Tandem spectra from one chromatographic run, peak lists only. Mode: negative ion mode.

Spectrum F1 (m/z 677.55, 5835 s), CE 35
215.11 5
271.28 100
348.19 5
349.32 7
384.29 11
507.72 8
537.56 4
545.41 6
574.88 10
580.98 4
599.93 9
607.38 6
614.01 4
617.68 7
631.60 11
632.66 31
633.52 5
641.82 6
643.15 9
661.34 58
662.05 9
664.08 8
671.35 13

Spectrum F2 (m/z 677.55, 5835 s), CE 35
272.08 11
340.56 35
363.21 16
391.30 8
422.22 7
439.36 7
464.08 8
465.24 20
484.47 8
503.87 7
535.43 14
555.03 8
572.09 16
574.52 9
593.31 13
604.21 29
614.31 15
615.72 17
617.99 19
624.59 13
631.75 12
632.59 62
635.27 32
642.28 18
655.15 17
659.84 100
660.50 57
661.27 11

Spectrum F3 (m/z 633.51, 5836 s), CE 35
337.24 5
586.88 4
597.46 20
615.21 30
616.23 100

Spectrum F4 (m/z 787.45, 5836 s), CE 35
440.75 5
454.17 9
456.18 100
457.25 54
719.49 5
742.49 6
749.60 9
751.53 24
768.92 7
769.63 11

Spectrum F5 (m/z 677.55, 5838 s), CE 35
255.89 6
271.21 100
343.39 6
363.31 8
367.17 6
410.91 13
415.09 5
427.03 9
493.12 4
516.39 5
599.60 17
614.54 10
624.05 11
633.51 34
634.95 32
636.24 16
642.91 5
643.75 15
644.86 7
660.76 14
661.40 79
662.46 19
670.54 11

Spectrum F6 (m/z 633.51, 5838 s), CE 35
587.05 4
597.36 19
615.26 12
616.31 100

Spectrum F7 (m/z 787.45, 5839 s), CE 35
454.40 13
455.52 18
456.25 100
457.22 55
749.59 11
750.54 14
751.52 15
769.18 5

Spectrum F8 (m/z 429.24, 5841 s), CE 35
130.97 7
143.89 7
195.05 5
247.08 6
249.23 5
263.29 6
312.28 5
327.25 5
333.12 7
339.31 73
341.39 65
343.21 28
352.82 9
355.26 31
356.58 11
357.27 20
381.64 5
385.22 39
386.19 5
387.39 17
393.64 16
403.67 5
411.38 100
413.51 23

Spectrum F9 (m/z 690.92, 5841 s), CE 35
271.33 6
338.66 8
362.91 12
379.12 10
447.21 7
487.33 7
498.38 5
551.56 7
583.09 7
585.41 9
592.17 7
625.88 5
629.98 9
636.55 26
644.70 100
645.71 23
646.32 7
647.64 18
654.58 41
655.53 23
659.51 9
666.08 6
671.64 22
672.82 33
673.68 40
674.86 8
683.15 25
690.74 17

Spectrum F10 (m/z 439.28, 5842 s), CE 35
160.89 6
211.26 17
212.82 10
221.50 15
245.26 6
263.40 10
275.07 6
309.50 14
331.11 7
349.33 9
367.30 16
371.45 7
377.55 20
381.47 8
384.64 17
385.26 7
387.42 19
393.61 26
394.35 7
395.40 98
397.21 7
403.32 45
412.12 16
420.57 17
421.46 100
422.50 6
424.08 6
438.90 18

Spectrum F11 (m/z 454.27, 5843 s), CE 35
407.62 18
408.44 100
436.25 6

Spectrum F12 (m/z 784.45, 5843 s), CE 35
454.24 100
455.28 78
748.96 8
749.82 20
754.16 6
767.19 15
768.25 12

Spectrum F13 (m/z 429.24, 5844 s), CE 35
144.94 11
175.79 10
249.10 8
263.20 10
281.34 18
287.38 7
306.98 6
323.19 12
324.96 16
337.37 7
339.47 86
341.34 63
343.26 25
349.46 8
355.36 15
357.08 20
366.26 6
371.55 5
382.85 10
383.55 20
385.01 19
393.27 9
398.49 6
399.24 6
401.36 14
409.50 6
411.34 100
413.16 8

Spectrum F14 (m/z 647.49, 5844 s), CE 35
259.46 11
274.14 10
284.75 9
298.80 4
391.30 9
492.22 7
558.21 12
559.55 10
571.40 5
577.43 18
578.62 5
583.23 21
584.00 7
586.06 18
593.47 100
599.33 9
601.21 70
601.95 8
603.45 9
609.45 15
612.20 9
615.46 11
629.22 95
630.50 7
638.11 10
639.69 13
643.45 6
647.34 33

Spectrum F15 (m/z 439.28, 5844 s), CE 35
125.99 6
226.18 9
261.19 10
273.29 21
307.14 5
327.84 5
331.02 25
337.43 5
353.56 6
367.64 9
376.44 8
378.46 6
381.40 41
385.36 12
392.93 10
394.35 5
395.23 37
403.33 12
409.05 9
419.18 5
420.46 14
421.17 100
422.13 4
438.92 5

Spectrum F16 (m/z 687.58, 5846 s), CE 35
641.04 6
641.84 100

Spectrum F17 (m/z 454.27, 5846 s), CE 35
407.62 18
408.36 100
435.96 7

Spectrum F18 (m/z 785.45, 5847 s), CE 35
454.23 100
455.31 44
748.72 6
749.59 12
767.51 9

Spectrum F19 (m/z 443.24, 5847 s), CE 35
253.86 5
260.45 5
293.35 6
310.45 11
336.53 16
338.35 13
340.36 7
354.41 14
356.27 9
357.29 5
387.42 100
388.50 43
389.51 28
398.29 7
400.30 14
406.74 10
408.60 14
413.51 5
415.21 4
415.96 5
417.84 7
425.39 11
426.31 36
427.63 6
441.52 11

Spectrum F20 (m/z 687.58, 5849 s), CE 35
641.75 100

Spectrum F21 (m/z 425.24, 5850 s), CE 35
219.05 6
225.21 5
226.40 5
307.65 7
309.34 5
319.37 6
353.40 32
363.52 23
365.41 10
371.35 16
379.19 17
381.33 11
389.41 15
402.34 7
405.24 16
407.21 100
408.21 7

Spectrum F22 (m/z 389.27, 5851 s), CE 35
371.35 100
372.36 12
373.40 11

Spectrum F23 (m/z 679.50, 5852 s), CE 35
197.36 7
243.04 10
271.40 100
285.39 7
319.00 11
321.44 8
342.92 18
349.48 36
393.08 14
411.00 20
411.95 7
485.19 9
578.23 8
591.08 11
598.18 7
599.64 20
606.46 7
607.43 12
610.19 13
621.81 9
625.42 18
633.29 52
634.12 22
637.78 17
643.18 40
644.48 17
661.12 71
679.59 13

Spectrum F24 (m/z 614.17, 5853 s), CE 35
235.23 34
315.25 50
328.13 48
341.11 30
363.28 18
406.23 33
411.45 58
442.30 20
476.77 32
484.45 18
491.12 10
494.76 19
496.54 18
525.56 61
546.50 14
553.86 20
556.69 20
560.31 15
568.18 78
569.40 100
570.21 43
570.82 30
576.87 56
578.36 33
591.33 11
595.37 79
596.65 46
605.81 12

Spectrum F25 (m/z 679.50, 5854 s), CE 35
225.32 24
271.21 100
397.58 9
411.38 16
415.69 8
427.05 7
450.37 9
454.50 14
487.17 11
521.70 8
546.58 6
555.74 12
590.18 18
594.49 10
607.47 22
617.76 11
619.99 10
620.81 7
625.52 14
633.03 56
633.71 9
635.34 7
636.09 7
639.13 8
643.71 16
644.87 13
661.41 63
662.10 48

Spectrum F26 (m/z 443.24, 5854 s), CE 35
229.28 7
258.19 6
260.50 4
296.28 12
298.18 4
299.16 9
307.10 8
328.49 5
354.18 7
362.29 5
385.50 6
387.41 100
388.45 17
389.52 27
390.56 16
392.22 5
395.22 4
399.40 6
401.26 10
408.57 6
414.54 6
415.89 8
425.72 32
426.44 17
427.57 9

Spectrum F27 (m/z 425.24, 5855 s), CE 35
153.12 5
200.70 5
251.02 6
259.02 13
277.42 35
283.24 22
289.50 8
325.72 11
327.26 7
335.41 26
339.19 11
352.48 27
353.44 68
355.00 9
358.39 5
365.28 11
367.29 10
369.39 7
370.81 28
371.62 10
379.35 46
381.40 33
389.15 8
391.30 10
406.56 29
407.24 100
408.01 16
409.56 6

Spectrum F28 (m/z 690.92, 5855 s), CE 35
264.38 7
330.52 8
350.88 5
396.36 12
429.24 18
436.10 20
439.49 6
483.42 5
489.28 4
580.97 13
582.07 12
627.60 17
636.73 9
642.76 16
644.26 7
644.91 92
654.46 100
656.00 18
656.91 17
663.32 13
668.37 46
671.86 16
673.12 82
675.02 6
676.34 9
680.81 7

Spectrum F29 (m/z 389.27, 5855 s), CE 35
371.34 100
372.33 10
373.29 11

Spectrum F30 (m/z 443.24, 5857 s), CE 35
271.32 30
337.32 4
349.13 5
353.31 12
355.24 4
381.05 100
387.01 5
388.37 18
389.42 5
399.10 7
409.53 8
426.69 6
427.35 20
428.21 9
429.55 9

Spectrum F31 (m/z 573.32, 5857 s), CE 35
443.11 7
519.46 100
527.49 5
529.17 43
554.84 15
555.72 8

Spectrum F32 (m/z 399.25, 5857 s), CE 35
297.36 6
325.41 6
327.55 4
331.07 4
339.58 4
343.27 32
345.43 8
353.17 10
354.51 5
355.61 11
363.07 10
363.99 32
377.43 5
381.20 46
381.95 100

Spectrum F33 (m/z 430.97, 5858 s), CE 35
152.86 6
168.97 29
243.48 5
281.07 33
327.14 14
331.05 10
339.51 23
340.40 27
341.41 6
342.57 22
344.33 5
354.44 6
357.46 7
358.52 14
370.24 6
380.19 7
384.29 11
386.46 14
387.51 8
395.45 7
397.41 5
403.04 12
412.64 100
413.47 69
429.16 5
431.14 27

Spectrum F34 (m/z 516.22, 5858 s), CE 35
202.77 5
295.40 9
298.06 5
311.35 24
340.66 12
368.27 14
378.44 6
414.82 5
430.37 24
444.44 7
458.20 4
459.32 5
461.40 23
462.45 9
470.24 100
471.39 33
472.11 12
472.91 6
473.65 11
480.18 18
497.45 59
498.44 58
499.33 19
501.30 19
502.06 10
511.59 7

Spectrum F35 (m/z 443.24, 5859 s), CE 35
211.18 6
229.42 10
246.83 6
253.28 7
287.32 6
293.03 13
313.30 11
327.47 11
337.44 6
353.46 39
355.22 19
357.05 11
357.87 10
369.53 9
371.54 8
375.09 20
381.24 12
382.27 7
387.47 100
389.37 34
391.30 7
398.04 13
399.52 23
407.51 33
416.41 8
424.83 38
425.56 20
437.26 8

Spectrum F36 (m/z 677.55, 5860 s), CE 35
211.19 15
257.43 13
269.36 10
347.01 9
348.10 8
366.01 8
395.30 20
410.82 34
535.94 20
545.34 9
593.12 21
605.30 46
609.35 49
613.14 9
619.70 8
630.88 10
631.53 100
633.18 26
633.97 19
641.67 49
642.42 14
648.86 10
649.54 8
657.98 14
659.22 100
660.32 88
670.28 22
677.71 19

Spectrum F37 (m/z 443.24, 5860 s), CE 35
271.33 58
277.15 5
295.27 8
339.57 4
349.20 8
353.31 13
355.28 7
376.56 9
381.11 100
387.10 6
388.48 33
389.44 18
390.91 5
399.07 4
401.19 16
403.45 10
407.59 15
408.96 9
416.51 10
427.01 23
428.16 5

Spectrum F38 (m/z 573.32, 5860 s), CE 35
443.04 10
519.45 100
529.10 61
555.21 16

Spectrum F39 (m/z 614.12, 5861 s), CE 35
180.09 7
237.03 12
271.11 41
297.20 7
303.62 13
313.06 9
350.88 9
386.85 20
389.10 19
394.39 8
451.22 8
483.47 12
527.19 21
533.78 23
538.14 7
566.89 7
569.67 19
570.33 22
572.35 15
574.38 34
578.51 15
590.33 13
595.69 100
596.68 52
598.42 11
604.54 26
606.03 16
611.32 27

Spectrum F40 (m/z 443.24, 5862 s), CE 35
195.28 5
209.03 7
236.30 4
237.35 6
241.21 6
257.03 6
277.15 5
292.97 5
337.25 12
339.33 13
340.56 4
348.64 4
353.39 34
355.36 12
371.04 4
387.45 100
389.22 35
390.43 10
396.49 8
397.49 5
399.01 7
404.31 6
407.42 16
424.75 19
425.42 27

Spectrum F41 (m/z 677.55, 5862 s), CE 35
225.11 6
325.28 9
350.18 11
417.80 10
425.38 12
434.39 5
443.48 22
452.20 18
463.17 15
464.80 20
465.48 7
527.56 9
575.45 12
593.19 13
605.26 7
610.45 6
613.13 5
621.42 22
630.46 25
631.36 36
632.10 12
633.39 24
639.27 5
641.07 13
657.34 9
659.41 100
660.29 44
677.72 43

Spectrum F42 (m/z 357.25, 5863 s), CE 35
173.05 6
201.19 4
215.26 5
229.23 6
243.16 5
263.27 7
271.31 5
339.27 100
341.28 23

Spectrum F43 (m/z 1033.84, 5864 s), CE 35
615.96 18
686.04 18
768.18 16
899.98 12
990.83 36
997.63 13
1011.82 11
1012.49 13
1015.08 48
1015.91 100
1026.85 6
1033.51 65

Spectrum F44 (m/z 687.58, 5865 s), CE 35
581.02 8
641.74 11
642.84 100
670.28 6
672.24 5

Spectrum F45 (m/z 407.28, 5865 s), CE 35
389.36 100

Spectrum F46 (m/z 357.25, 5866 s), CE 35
285.30 4
297.43 6
310.97 5
323.31 4
339.29 100
341.26 15

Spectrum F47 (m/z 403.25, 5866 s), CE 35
149.01 11
152.76 10
339.37 30
356.97 5
359.44 4
360.07 4
367.04 14
369.45 10
375.93 7
385.27 100
386.10 5
387.33 64
388.06 4

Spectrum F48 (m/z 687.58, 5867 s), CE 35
641.71 26
642.72 100
670.32 5

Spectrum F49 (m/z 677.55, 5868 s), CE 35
354.55 11
395.91 5
415.14 13
435.28 7
469.88 12
553.53 14
570.87 9
579.42 21
602.57 29
612.29 5
614.06 13
614.81 22
616.16 9
624.55 18
632.49 50
634.81 24
635.46 6
640.38 16
642.54 6
646.09 18
660.08 100
661.02 35

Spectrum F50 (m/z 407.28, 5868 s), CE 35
389.32 100

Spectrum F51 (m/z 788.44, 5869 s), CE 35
306.78 6
412.17 5
441.35 6
442.38 5
454.45 6
455.61 23
456.48 85
457.34 85
458.30 100
464.21 5
523.18 6
616.53 8
622.21 9
687.78 4
707.59 13
726.39 4
736.71 6
741.49 7
742.51 35
750.66 9
751.54 5
752.54 15
769.53 10
770.72 21
773.99 13
784.87 7

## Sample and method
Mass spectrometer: LTQ-FT (Thermo Fisher Scientific)
Sample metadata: a blank or control run
Data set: LC-MS analysis of parsley
